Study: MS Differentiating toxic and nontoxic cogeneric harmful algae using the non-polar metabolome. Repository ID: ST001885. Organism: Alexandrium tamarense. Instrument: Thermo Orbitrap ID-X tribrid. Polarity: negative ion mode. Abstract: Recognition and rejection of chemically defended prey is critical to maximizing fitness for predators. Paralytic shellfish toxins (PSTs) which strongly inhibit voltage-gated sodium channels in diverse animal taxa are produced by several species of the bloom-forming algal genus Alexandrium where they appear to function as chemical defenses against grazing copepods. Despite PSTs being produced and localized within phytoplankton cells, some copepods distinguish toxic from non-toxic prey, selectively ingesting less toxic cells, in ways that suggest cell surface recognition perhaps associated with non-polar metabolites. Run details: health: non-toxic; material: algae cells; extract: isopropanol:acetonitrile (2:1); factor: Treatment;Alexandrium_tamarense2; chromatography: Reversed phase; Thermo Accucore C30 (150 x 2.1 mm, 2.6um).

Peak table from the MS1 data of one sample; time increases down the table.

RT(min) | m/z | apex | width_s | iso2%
2.63 | 658.472 | 3.9e5 | 2 | -
2.63 | 640.524 | 3.7e5 | 4 | -
2.63 | 771.427 | 3.7e5 | 3 | -
2.63 | 695.583 | 3.7e5 | 4 | -
2.63 | 613.504 | 3.7e5 | 9 | -
2.63 | 835.631 | 3.6e5 | 4 | -
2.63 | 843.490 | 3.5e5 | 8 | -
2.63 | 652.560 | 3.5e5 | 3 | -
2.63 | 821.615 | 3.5e5 | 12 | -
2.63 | 791.568 | 3.5e5 | 4 | -
2.63 | 535.474 | 3.4e5 | 5 | -
2.63 | 627.520 | 3.1e5 | 20 | -
2.63 | 879.621 | 3.1e5 | 5 | -
2.63 | 853.605 | 3.0e5 | 6 | -
2.63 | 689.536 | 2.8e5 | 9 | -
2.63 | 665.572 | 2.7e5 | 3 | -
2.63 | 675.520 | 2.6e5 | 7 | -
2.63 | 621.437 | 2.6e5 | 4 | -
2.63 | 833.615 | 2.6e5 | 6 | -
2.63 | 775.574 | 2.4e5 | 7 | -
2.63 | 895.652 | 2.2e5 | 10 | -
2.64 | 899.585 | 9.9e5 | 3 | -
2.64 | 819.599 | 4.0e5 | 4 | -
2.64 | 805.584 | 3.1e5 | 9 | -
2.64 | 909.667 | 2.6e5 | 4 | -
2.64 | 755.532 | 2.5e5 | 4 | -
2.64 | 819.636 | 1.8e5 | 6 | -
2.65 | 1089.510 | 5.0e5 | 4 | -
2.65 | 656.456 | 3.3e5 | 3 | -
2.65 | 914.605 | 2.6e5 | 6 | -
2.65 | 993.526 | 1.9e5 | 3 | -
2.66 | 255.233 | 7.0e5 | 6 | -
2.66 | 1185.768 | 5.3e5 | 3 | -
2.66 | 698.485 | 4.0e5 | 3 | -
2.66 | 929.511 | 3.3e5 | 3 | -
2.66 | 927.634 | 2.6e5 | 3 | -
2.67 | 1860.062 | 1.2e6 | 4 | 95
2.67 | 929.528 | 9.9e5 | 3 | 20
2.67 | 1689.972 | 7.5e5 | 4 | -
2.67 | 783.436 | 5.6e5 | 3 | -
